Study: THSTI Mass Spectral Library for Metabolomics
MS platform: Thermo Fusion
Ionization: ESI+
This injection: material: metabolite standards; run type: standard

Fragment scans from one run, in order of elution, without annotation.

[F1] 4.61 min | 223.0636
strong (>30%): 209.013 76.005 112.871 199.954 96.011 50.064

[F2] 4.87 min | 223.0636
strong (>30%): 173.525
medium (5-30%): 173.516 197.751 206.720 57.327 205.040 181.360 82.495 53.579 80.885 72.603 66.629 84.877

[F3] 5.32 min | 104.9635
strong (>30%): 91.058
medium (5-30%): 96.996 95.017 81.001 93.037 95.050

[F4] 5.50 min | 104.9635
strong (>30%): 91.058
medium (5-30%): 96.996 81.001 95.017 90.948 93.037

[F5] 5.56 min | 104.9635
strong (>30%): 91.058
medium (5-30%): 95.017 96.996 81.001 93.037 90.948 95.050

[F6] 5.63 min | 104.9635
strong (>30%): 91.058
medium (5-30%): 96.996 81.001 95.017 93.037 95.050 90.948
weak (<5%): 58.967 71.945 97.032

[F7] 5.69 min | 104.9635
strong (>30%): 91.058
medium (5-30%): 95.017 96.996 81.001
weak (<5%): 93.037

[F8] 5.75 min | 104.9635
strong (>30%): 91.058
medium (5-30%): 96.996 95.017 93.037 95.050 90.949 81.001 65.991 96.982
weak (<5%): 83.081

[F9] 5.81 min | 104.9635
strong (>30%): 91.058
medium (5-30%): 96.996 95.016 81.001 93.037
weak (<5%): 90.948

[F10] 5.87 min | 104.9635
strong (>30%): 91.058
medium (5-30%): 96.996 95.017 81.001 93.037
weak (<5%): 58.010

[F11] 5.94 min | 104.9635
strong (>30%): 91.058
medium (5-30%): 95.017 81.001 96.996 95.050 90.948
weak (<5%): 79.022 70.082 93.037 86.940

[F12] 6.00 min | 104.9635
strong (>30%): 91.058
medium (5-30%): 95.017 96.996 93.037 81.001
weak (<5%): 81.011 90.948

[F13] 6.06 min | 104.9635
strong (>30%): 91.058
medium (5-30%): 95.017 81.001 96.996 93.037 95.050
weak (<5%): 79.022

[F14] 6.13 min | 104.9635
strong (>30%): 91.058
medium (5-30%): 95.017 96.996 81.001 95.050 90.948

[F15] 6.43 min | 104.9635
strong (>30%): 91.058
medium (5-30%): 95.017 96.996 81.001 93.037 95.050
weak (<5%): 55.895

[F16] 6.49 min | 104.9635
strong (>30%): 91.058
medium (5-30%): 96.996 95.017 81.001 95.050 93.037
weak (<5%): 75.011 90.006 68.059

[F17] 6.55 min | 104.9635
strong (>30%): 91.058
medium (5-30%): 96.996 95.017 81.001 93.037 95.050

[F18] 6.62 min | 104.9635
strong (>30%): 91.058
medium (5-30%): 95.017 96.996
weak (<5%): 81.001

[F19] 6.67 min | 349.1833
strong (>30%): 349.183
medium (5-30%): 194.239 100.042 106.943 201.917 55.055

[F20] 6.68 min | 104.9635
strong (>30%): 91.058
medium (5-30%): 95.017 96.996 81.001 93.037 95.050 90.948
weak (<5%): 100.117

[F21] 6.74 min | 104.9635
strong (>30%): 91.058
medium (5-30%): 95.017 93.037 81.001 95.050 96.996
weak (<5%): 75.967

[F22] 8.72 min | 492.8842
strong (>30%): 220.936 90.977
medium (5-30%): 70.102 157.001 68.055 267.859 171.100 292.702

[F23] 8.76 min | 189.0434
strong (>30%): 84.960
medium (5-30%): 84.957 169.801 139.865 51.931 102.893 99.865 60.978

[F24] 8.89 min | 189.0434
strong (>30%): 84.960
medium (5-30%): 108.923 138.157 72.015 123.094 50.068 52.061 106.859 52.059

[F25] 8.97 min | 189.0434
strong (>30%): 84.960 173.519
medium (5-30%): 173.528 102.971 102.449 145.619 85.238 54.189 63.312 88.040 58.820 184.628 79.264 141.651

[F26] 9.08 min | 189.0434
strong (>30%): 84.960
medium (5-30%): 171.118 165.886 99.071 76.970 75.972

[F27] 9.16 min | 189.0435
strong (>30%): 84.960
medium (5-30%): 178.128 78.109 178.784 80.895

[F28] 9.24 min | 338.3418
strong (>30%): 279.091 297.101
medium (5-30%): 97.102 233.134 263.095 216.854

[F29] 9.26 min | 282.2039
strong (>30%): 250.178
medium (5-30%): 134.098 211.137

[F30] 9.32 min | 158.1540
strong (>30%): 84.960
medium (5-30%): 102.092 102.971

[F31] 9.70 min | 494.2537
strong (>30%): 80.050 119.086
medium (5-30%): 437.195 135.081

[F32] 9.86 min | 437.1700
strong (>30%): 437.171 303.121
medium (5-30%): 90.977 113.074 334.336 359.268 287.172 77.048

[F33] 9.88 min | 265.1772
strong (>30%): 265.180 84.960
medium (5-30%): 250.158 214.853 197.044

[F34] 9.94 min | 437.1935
strong (>30%): 437.198
medium (5-30%): 303.122 90.977 227.754
weak (<5%): 141.922 222.783 353.422

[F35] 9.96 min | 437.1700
strong (>30%): 437.173
medium (5-30%): 90.977
weak (<5%): 361.219 90.975 138.110

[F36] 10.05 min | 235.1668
strong (>30%): 179.107 235.169
medium (5-30%): 123.044 84.960
weak (<5%): 163.075

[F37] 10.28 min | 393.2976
strong (>30%): 232.930 322.255 214.919 335.985 311.385 374.823 149.025 234.955 123.952

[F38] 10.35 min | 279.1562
strong (>30%): 149.023 219.057
medium (5-30%): 84.960 158.928 176.940 204.935 80.949 201.048 186.924
weak (<5%): 232.929

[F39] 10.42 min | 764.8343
strong (>30%): 288.922 220.935
medium (5-30%): 90.977 158.965
weak (<5%): 226.953 52.936

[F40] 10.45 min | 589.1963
strong (>30%): 589.197
medium (5-30%): 90.977 220.936
weak (<5%): 385.181 350.894 129.980 477.909 472.893 296.027 54.067

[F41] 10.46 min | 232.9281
strong (>30%): 84.960
medium (5-30%): 107.940 84.958

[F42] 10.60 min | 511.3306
strong (>30%): 203.023 343.180 185.012 221.033
medium (5-30%): 325.168 90.977 361.190 220.935 357.196

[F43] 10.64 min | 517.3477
strong (>30%): 449.361
medium (5-30%): 90.977 450.365 309.206 413.073 260.101 462.882 74.046

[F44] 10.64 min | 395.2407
strong (>30%): 134.097 328.075 137.011 302.941 278.286 171.939 213.026 54.074 255.284 186.189

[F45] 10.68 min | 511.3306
strong (>30%): 203.023 343.180 185.012
medium (5-30%): 221.034 325.169 361.190 217.038 90.977 344.182 357.195

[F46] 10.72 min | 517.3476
strong (>30%): 449.361
medium (5-30%): 90.977 450.366 309.206

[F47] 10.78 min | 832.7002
strong (>30%): 360.324 406.330
medium (5-30%): 288.922 361.327
weak (<5%): 449.362 90.977 220.935

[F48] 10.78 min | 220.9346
strong (>30%): 173.522 90.977
medium (5-30%): 84.960 56.877 154.375 139.279 194.360 56.203
weak (<5%): 163.348 170.729 141.780 119.355 91.862 104.590

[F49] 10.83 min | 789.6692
strong (>30%): 360.324 406.333
medium (5-30%): 90.977 407.656 665.831 488.415 772.465 61.894 93.953

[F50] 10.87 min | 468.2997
strong (>30%): 394.299 376.288
medium (5-30%): 422.297 395.305 422.440
weak (<5%): 384.009 139.861 70.037 90.977 169.919 92.967 75.056

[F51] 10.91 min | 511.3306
strong (>30%): 203.023 343.180 185.012 221.033
medium (5-30%): 325.169 90.978 158.965 361.192 220.936

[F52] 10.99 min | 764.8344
strong (>30%): 288.922 220.935
medium (5-30%): 90.977 158.965
weak (<5%): 652.669 226.952

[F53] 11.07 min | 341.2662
strong (>30%): 341.266
medium (5-30%): 90.977 88.076 80.948 102.092 105.938 74.966
weak (<5%): 294.770 90.975 72.089 127.053

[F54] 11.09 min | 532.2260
strong (>30%): 358.308
medium (5-30%): 360.327 376.321 528.251 90.977 95.086 315.208
weak (<5%): 111.118 155.049 71.931 468.332 119.874 411.917 249.144

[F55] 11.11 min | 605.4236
strong (>30%): 605.424
weak (<5%): 90.977 497.757 558.427 525.352 315.771 240.234 193.917 110.910

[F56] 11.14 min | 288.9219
strong (>30%): 90.977
medium (5-30%): 173.518 173.528

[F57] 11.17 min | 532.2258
strong (>30%): 358.308
medium (5-30%): 360.328 90.977 51.984 93.004 204.026 132.866 522.386 69.918 300.155 376.320 311.957 75.104 169.993

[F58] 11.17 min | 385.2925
strong (>30%): 217.038 385.293 235.049
medium (5-30%): 185.012 199.028 203.024
weak (<5%): 231.056

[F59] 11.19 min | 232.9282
strong (>30%): 173.519 173.529 84.960
medium (5-30%): 67.917 220.636 165.733 186.615 216.573 86.783 79.450 63.393 177.758 92.370 180.392

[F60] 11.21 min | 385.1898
strong (>30%): 217.039 235.049
medium (5-30%): 199.030 185.013 231.055 95.086
weak (<5%): 97.102 203.024 56.954

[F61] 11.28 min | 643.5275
strong (>30%): 90.977 643.534
medium (5-30%): 320.287 383.794 125.990 148.917 368.232 91.913 73.056

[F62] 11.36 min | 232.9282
strong (>30%): 173.520 84.960 173.529
medium (5-30%): 81.516 207.407 138.190 66.143 145.955 104.106
weak (<5%): 81.776 79.469 86.737 78.788 72.224

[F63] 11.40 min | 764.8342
strong (>30%): 288.922 220.935
medium (5-30%): 90.977 158.965 736.140 422.458 359.975 146.984 563.682 283.960 104.143 512.261 443.110
weak (<5%): 409.882

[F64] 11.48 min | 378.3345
strong (>30%): 378.335 173.998 159.982 188.013 198.035 142.009
medium (5-30%): 89.060 170.003 184.019 113.977 332.296 141.973 240.082 155.988

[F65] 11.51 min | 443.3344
strong (>30%): 443.335
weak (<5%): 90.977 261.133 62.910

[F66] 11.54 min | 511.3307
strong (>30%): 203.023 343.179 185.012
medium (5-30%): 221.035 325.172 90.977 361.192 259.086 357.150 437.225 90.915
weak (<5%): 62.012 291.109 144.073

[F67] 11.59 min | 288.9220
strong (>30%): 90.977 173.519
medium (5-30%): 173.529

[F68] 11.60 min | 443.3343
strong (>30%): 443.335
medium (5-30%): 90.977
weak (<5%): 409.776 170.218 172.923 272.891

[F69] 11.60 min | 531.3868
strong (>30%): 531.387
weak (<5%): 98.078 286.336 54.897 178.133

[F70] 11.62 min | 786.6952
strong (>30%): 449.361
medium (5-30%): 450.365

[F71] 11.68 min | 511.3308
strong (>30%): 203.023 343.179 221.035 90.977
medium (5-30%): 325.171 185.013 259.087 220.937 189.901 242.760 101.986 451.173 315.898 127.934

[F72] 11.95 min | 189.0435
strong (>30%): 84.961
medium (5-30%): 92.950 137.892 109.896 155.122 167.804

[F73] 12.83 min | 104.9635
strong (>30%): 91.058 90.949
medium (5-30%): 95.017 96.996 81.001 95.050 93.037

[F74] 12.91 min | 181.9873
strong (>30%): 84.960 90.949 91.956
medium (5-30%): 102.948 119.951 104.964 105.936 105.972 108.959 71.960 118.044
weak (<5%): 135.976

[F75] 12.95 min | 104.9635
strong (>30%): 91.058 90.948 96.996
medium (5-30%): 95.017 93.037 81.001 104.964 103.069 60.992 78.973

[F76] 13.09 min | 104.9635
strong (>30%): 91.058
medium (5-30%): 90.949 81.001 96.996 95.016 93.037 95.050 86.121

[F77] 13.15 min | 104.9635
strong (>30%): 91.058 90.948
medium (5-30%): 95.017 96.996 81.001 95.050 93.037 57.924

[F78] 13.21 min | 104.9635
strong (>30%): 91.058 90.948
medium (5-30%): 95.017 96.996 81.001 93.037 95.050
weak (<5%): 66.008

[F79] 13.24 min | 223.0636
strong (>30%): 131.988 209.013 91.956 103.043 170.961 131.982 117.061 88.866

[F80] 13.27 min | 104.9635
strong (>30%): 91.058
medium (5-30%): 90.949 95.017 96.996 81.001 95.050
weak (<5%): 93.038 98.037

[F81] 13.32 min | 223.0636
strong (>30%): 131.988 90.948 105.947 53.928 149.024 97.950 177.224 197.939

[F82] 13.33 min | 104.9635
strong (>30%): 91.058 90.948
medium (5-30%): 95.017 81.001 96.996 93.037 95.050
weak (<5%): 92.049 69.998

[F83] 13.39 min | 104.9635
strong (>30%): 91.058 90.948
medium (5-30%): 95.017 96.996 95.050 81.001 93.037

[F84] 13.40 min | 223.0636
strong (>30%): 131.988 91.956 209.013 181.801 71.001 121.117 189.778 163.188 121.993 68.047 157.176

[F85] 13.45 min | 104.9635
strong (>30%): 91.058 90.949
medium (5-30%): 96.996 95.017 81.001 93.037 95.050
weak (<5%): 56.047

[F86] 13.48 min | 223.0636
strong (>30%): 131.988 91.956 209.014 161.934 88.002 90.948 209.868 172.089 174.964 103.035 217.136 140.089

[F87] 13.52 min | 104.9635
strong (>30%): 91.058
medium (5-30%): 95.050 90.948 52.975

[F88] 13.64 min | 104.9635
strong (>30%): 91.058
medium (5-30%): 95.017 90.948 95.050 64.000

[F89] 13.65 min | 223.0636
strong (>30%): 209.013 131.987 135.949 187.082 133.905 109.998 89.984 203.146

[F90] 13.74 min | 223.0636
strong (>30%): 131.988
medium (5-30%): 54.079 68.978 118.844 92.897

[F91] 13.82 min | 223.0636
strong (>30%): 131.988 209.013 192.246 84.023 54.979 121.909 173.089 51.897

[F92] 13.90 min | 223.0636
strong (>30%): 131.988 145.951 68.084 90.949

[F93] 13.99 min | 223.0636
strong (>30%): 131.988 68.998 184.834 57.984 143.163 136.175 72.105 116.013 104.966 158.864
